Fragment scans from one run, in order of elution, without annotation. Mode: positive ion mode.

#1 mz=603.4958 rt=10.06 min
603.495:100;601.549:2;601.477:1;600.543:2;555.491:1;354.370:1;351.239:1;340.397:1;327.227:1;323.335:2;297.337:1;284.337:1;284.288:1;270.339:1;267.267:3;208.108:1;158.128:1;147.080:1;123.115:1;97.098:1

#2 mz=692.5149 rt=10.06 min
690.793:9;690.709:6;690.617:6;650.431:11;649.438:25;648.464:18;647.451:44;594.380:10;593.370:51;592.455:6;592.394:41;591.392:82;591.326:11;577.674:7;552.314:7;538.323:17;537.308:48;536.337:41;535.332:100;495.266:12;482.264:7;481.256:38;480.285:6;479.266:18;479.066:6;439.218:10;425.194:8;386.241:7;352.350:10;279.237:7;184.169:7;125.139:9;121.086:6;121.032:6;117.106:7;99.085:6

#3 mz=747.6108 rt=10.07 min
747.615:100;745.611:7;744.490:3;683.521:4;660.441:2;605.356:2;557.495:2;520.514:2;497.290:2;491.334:3;490.309:2;463.282:2;447.307:4;435.329:3;434.306:2;431.281:2;395.427:3;392.271:2;363.163:2;359.280:2;335.221:4;333.208:3;319.233:3;315.294:2;277.109:2;264.225:2;252.123:2;215.105:2;210.217:2;196.010:2;123.113:2;120.995:2;105.077:2;101.072:5;100.070:2;95.089:3

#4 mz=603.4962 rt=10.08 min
603.494:100;601.595:1;601.537:2;601.483:1;545.386:1;491.410:1;445.318:1;420.356:1;354.372:3;353.241:1;323.331:1;312.370:1;284.334:1;270.320:1;269.259:1;267.266:1;232.208:1;207.098:1;197.013:1;109.104:2;95.085:1

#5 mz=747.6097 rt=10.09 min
747.611:100;745.594:3;745.545:5;745.431:2;744.587:2;715.518:2;659.461:3;615.412:3;603.542:3;576.408:2;505.332:3;491.374:2;437.367:2;436.327:3;435.301:3;433.310:9;431.287:2;393.309:2;377.327:2;366.169:2;333.196:3;320.225:2;319.218:2;300.014:2;277.109:2;267.161:2;247.136:3;243.166:2;240.157:2;206.126:3;184.069:3;181.076:3;162.137:2;158.109:2;122.105:2;104.117:2

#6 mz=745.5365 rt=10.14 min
745.531:12;729.522:3;728.523:4;727.520:7;659.458:5;658.453:23;657.449:49;629.460:4;605.410:5;492.321:9;449.305:3;435.315:7;434.310:31;433.305:100;378.320:3;336.214:3;335.219:16;247.133:13;229.115:4;195.106:3

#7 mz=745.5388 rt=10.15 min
745.548:8;728.529:5;727.528:4;659.446:3;658.451:16;657.448:33;505.324:8;493.321:3;492.318:12;435.314:6;434.310:31;433.308:100;378.326:3;336.226:4;335.219:14;247.128:4

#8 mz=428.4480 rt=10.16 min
426.488:3;425.488:12;354.375:4;340.376:4;338.372:5;336.363:4;324.350:6;302.335:9;301.327:19;300.327:100;296.327:5;282.316:15;282.287:6;281.171:4;280.298:4;272.290:5;255.080:3;254.285:4;254.254:4;242.268:4;237.120:4;232.007:3;212.239:6;159.069:5;135.117:5;97.065:5

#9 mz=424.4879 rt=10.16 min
424.485:100;422.439:2;409.279:2;370.350:2;352.365:2;338.373:14;323.333:9;313.218:2;301.329:3;300.331:9;296.327:4;284.330:6;282.315:3;271.328:2;257.284:2;256.302:9;252.234:2;200.233:4;172.212:4;102.097:3

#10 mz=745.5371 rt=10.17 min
745.539:10;727.542:4;658.457:6;657.445:16;617.446:7;616.445:15;524.312:3;506.339:4;505.330:16;493.324:6;492.317:16;491.310:4;435.314:5;434.312:30;433.306:100;336.224:3;335.219:11

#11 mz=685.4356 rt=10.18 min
685.435:100

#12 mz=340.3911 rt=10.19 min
340.392:100;294.137:6;267.271:6;253.139:6;188.204:8

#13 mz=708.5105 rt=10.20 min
665.461:5;664.457:21;663.455:46;609.396:7;608.395:34;607.391:85;553.334:7;552.331:38;551.327:100;497.271:4;496.268:29;495.264:91;440.204:4;439.203:19

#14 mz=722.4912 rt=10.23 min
686.440:5;685.435:100;664.460:7;663.450:21;608.397:15;607.390:38;552.332:15;551.327:49;497.275:4;496.268:18;495.263:57;439.203:9

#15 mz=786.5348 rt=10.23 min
665.457:3;664.488:3;663.453:15;609.399:6;608.399:19;607.391:27;552.334:15;551.328:37;496.263:11;495.263:28;491.366:4;439.216:5;184.067:3;125.090:30;124.088:100;123.096:22

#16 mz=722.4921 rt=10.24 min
686.442:7;685.435:100;665.466:3;664.458:10;663.456:18;609.402:3;608.393:15;607.393:47;553.340:7;552.329:19;551.328:54;497.269:3;496.272:19;495.265:56;439.204:10

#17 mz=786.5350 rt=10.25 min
664.461:4;663.453:14;608.394:10;607.395:25;552.332:7;551.330:27;496.266:9;495.266:26;439.212:4;125.083:17;124.088:100;123.092:14;122.096:4

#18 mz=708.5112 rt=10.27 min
665.458:5;664.456:22;663.453:47;609.396:7;608.393:32;607.391:81;553.336:6;552.331:36;551.328:100;497.273:4;496.269:28;495.265:95;440.206:5;439.202:17;383.141:3

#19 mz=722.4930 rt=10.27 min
686.442:6;685.434:100;664.453:4;663.456:7;608.392:7;607.388:15;552.331:8;551.328:23;496.267:6;495.265:25;439.202:6

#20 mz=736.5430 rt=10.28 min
734.773:30;733.543:27;664.808:31;636.335:28;608.399:33;607.394:32;604.668:34;552.319:31;551.341:44;501.392:28;495.262:100;474.372:37;391.301:29;309.282:71;243.118:36;211.204:27;168.183:29;137.971:27

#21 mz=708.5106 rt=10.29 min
665.458:4;664.458:18;663.455:38;609.398:6;608.394:29;607.390:71;553.335:7;552.332:33;551.328:100;497.270:5;496.268:27;495.265:91;440.206:3;439.203:16

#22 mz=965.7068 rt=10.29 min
965.708:48;878.621:33;877.618:71;838.591:46;837.593:83;836.602:16;835.595:21;820.564:17;819.571:45;765.518:29;751.503:18;750.501:34;749.499:100;748.523:15;738.492:15;725.501:32;724.523:22;708.507:19;697.486:15;685.475:34;668.453:22;667.455:19;654.472:21;653.468:15;613.412:30;573.377:18;541.379:18;525.360:20;489.290:18;473.292:16;449.253:13;407.236:16;402.269:13;375.228:14;335.221:21;317.208:19

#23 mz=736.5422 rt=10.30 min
734.610:42;733.564:57;732.387:42;663.441:49;551.336:100;495.261:56;475.263:36;433.312:45;423.318:41;423.220:38;356.332:39;310.278:40;309.273:100;236.143:45

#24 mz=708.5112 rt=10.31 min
665.463:4;664.456:19;663.454:38;609.400:6;608.395:26;607.390:70;553.334:6;552.330:32;551.327:94;497.270:5;496.268:26;495.264:100;440.204:4;439.202:22;383.140:4

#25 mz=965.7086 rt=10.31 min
965.702:17;879.617:8;878.619:22;877.619:29;859.606:12;839.595:15;838.589:33;837.588:100;821.586:11;820.582:26;819.581:35;766.501:14;765.497:13;751.505:11;750.502:37;749.496:82;737.510:12;726.497:17;725.503:22;708.492:17;707.492:10;697.461:19;686.471:8;685.469:30;670.472:9;669.472:17;667.450:14;653.495:15;584.380:11;565.390:11;557.347:9;526.355:10;525.358:22;335.219:17;317.208:12;207.099:11

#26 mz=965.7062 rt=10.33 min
965.698:21;878.624:13;877.624:27;839.589:14;838.595:43;837.584:96;820.574:24;819.572:50;765.489:12;751.504:14;750.493:30;749.499:53;727.504:12;726.498:42;725.497:100;709.494:21;708.490:42;707.486:16;698.464:12;697.468:32;686.466:12;685.465:41;669.468:17;668.454:11;667.454:16;653.463:19;597.376:20;585.372:15;584.366:16;557.368:13;557.342:11;525.356:28;335.220:16;317.202:12;305.136:12;207.099:17

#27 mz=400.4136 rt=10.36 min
398.429:5;378.397:5;345.350:19;344.350:50;314.338:7;300.313:7;296.336:7;284.325:28;283.318:19;282.317:100;271.100:6;260.034:6;240.264:10;239.113:5;201.159:6;116.973:5

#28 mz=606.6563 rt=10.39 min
606.653:100;604.675:3;591.669:3;590.666:3;588.628:3;562.986:2;521.581:3;394.439:4;370.396:2;367.334:2;356.398:3;355.413:2;352.395:6;352.352:2;352.228:2;350.374:2;341.403:4;340.391:5;329.362:2;328.363:6;323.327:6;310.344:2;300.328:3;298.307:3;296.333:13;286.333:3;285.334:2;284.326:7;268.281:3;267.266:8;254.287:2;193.194:3;166.052:2

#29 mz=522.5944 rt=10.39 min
522.591:100;520.558:2;464.267:1;356.388:4;352.360:2;329.355:3;328.357:8;300.335:2;298.342:2;297.335:4;296.325:3;293.272:2;284.324:4;282.312:4;277.170:1;270.314:3;268.297:7;212.238:2;118.130:2

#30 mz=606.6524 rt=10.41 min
606.654:100;604.668:7;603.425:3;590.648:8;394.428:2;381.355:2;356.397:6;352.396:7;338.381:4;328.365:9;327.221:2;323.327:3;300.332:3;296.334:14;284.330:5;283.316:3;270.322:5;267.270:7;210.088:2;110.106:3

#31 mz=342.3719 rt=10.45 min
342.368:7;340.392:40;310.344:8;283.319:8;282.317:24;273.295:5;272.296:69;256.297:7;255.287:14;254.285:100;240.265:3;226.252:8;212.236:6;198.220:7;184.210:8;170.193:6;128.141:5;114.129:4;96.085:3

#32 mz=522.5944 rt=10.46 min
522.593:100;520.574:5;506.555:3;478.407:2;356.371:2;354.376:2;329.354:2;328.357:6;300.334:4;298.334:2;297.332:2;296.324:4;284.343:2;282.318:5;272.301:2;270.313:8;269.305:2;268.298:8;268.263:2;244.261:2;240.271:4;213.234:2;206.197:2;163.072:2;138.135:2

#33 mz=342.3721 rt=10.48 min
342.375:10;340.391:25;310.351:7;282.314:13;273.294:7;272.294:55;256.300:7;255.286:20;254.282:100;240.270:7;114.132:5

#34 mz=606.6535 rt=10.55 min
606.652:100;604.665:5;604.514:3;603.534:3;591.659:4;590.658:6;589.272:4;534.551:3;454.484:4;370.375:4;356.382:4;356.351:3;354.371:3;352.395:9;338.372:4;329.239:6;328.359:17;327.235:3;324.327:7;323.334:7;323.143:3;310.341:4;300.308:6;298.357:4;298.299:3;297.337:4;296.329:8;284.331:8;284.284:3;282.316:4;280.306:5;267.263:8;253.129:3;249.015:3;127.082:3;97.105:5

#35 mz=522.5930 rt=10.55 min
522.593:100;520.570:6;520.506:4;520.444:4;519.460:3;476.245:2;422.402:3;403.218:3;395.184:3;353.741:3;352.396:5;329.364:3;329.335:3;328.352:12;297.334:4;296.336:5;286.310:3;284.335:3;282.317:4;272.333:2;271.317:3;270.312:12;268.295:10;257.244:3;256.299:3;254.274:3;212.234:3;203.101:3;181.088:3;156.178:3

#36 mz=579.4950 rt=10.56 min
579.494:100;577.666:1;576.656:2;539.429:1;531.437:1;411.316:1;409.419:1;341.413:1;338.343:1;326.383:1;326.338:1;324.371:1;301.328:3;301.075:1;300.324:11;296.336:1;295.300:1;292.114:1;282.313:1;282.282:1;270.318:1;268.293:1;267.270:1;257.158:1;256.298:1;228.135:1;224.073:1;111.118:1;109.106:1

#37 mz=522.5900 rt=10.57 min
522.590:100;520.568:3;507.567:2;506.566:2;506.525:4;481.292:3;419.309:2;356.374:3;329.360:3;328.355:17;324.361:2;311.299:2;310.334:2;296.328:12;286.232:2;284.328:12;282.315:3;272.290:3;270.313:8;268.299:8;257.301:3;256.303:2;240.262:2;223.093:3;212.255:2;174.134:2;163.034:3;137.020:2;97.065:3

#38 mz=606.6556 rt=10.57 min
606.651:100;604.667:3;604.626:4;604.448:4;591.667:3;590.665:5;557.413:3;520.579:2;495.269:2;365.269:3;356.401:3;354.410:2;353.401:3;352.437:2;352.389:15;352.348:3;340.395:6;329.248:3;328.359:10;324.341:4;323.329:7;314.219:3;300.332:2;298.325:2;296.327:5;284.338:5;282.333:2;267.274:3;238.110:3;231.183:3;202.173:3;201.163:2;189.106:3;109.103:4

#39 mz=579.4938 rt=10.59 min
579.493:100;577.644:1;576.642:1;562.578:1;412.321:1;411.308:1;384.434:1;356.384:1;355.327:1;338.378:1;328.352:1;324.369:1;324.324:1;323.331:1;301.323:1;300.323:12;299.315:1;296.331:1;284.331:1;284.289:1;284.256:1;267.276:1;109.107:1

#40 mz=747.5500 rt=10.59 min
747.554:21;745.534:6;729.547:9;681.357:6;618.418:18;617.411:41;576.401:6;548.389:6;524.301:6;505.329:12;496.353:5;494.477:4;493.383:5;493.319:6;492.323:24;450.306:4;449.290:5;434.311:27;433.303:100;431.320:5;418.306:6;389.237:6;385.409:4;378.311:5;367.194:10;355.304:4;353.272:4;337.231:5;334.207:7;320.214:5;316.132:5;245.125:5;240.064:4;220.076:4;207.097:8;195.095:6

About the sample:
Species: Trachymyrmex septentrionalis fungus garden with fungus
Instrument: maXis
Sample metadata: strain: JKS1884; material: fungus garden; method: C18 reverse phase, ESI positive, maXis Q-TOF; extract: dichloromethane-methanol 2:1
Dataset: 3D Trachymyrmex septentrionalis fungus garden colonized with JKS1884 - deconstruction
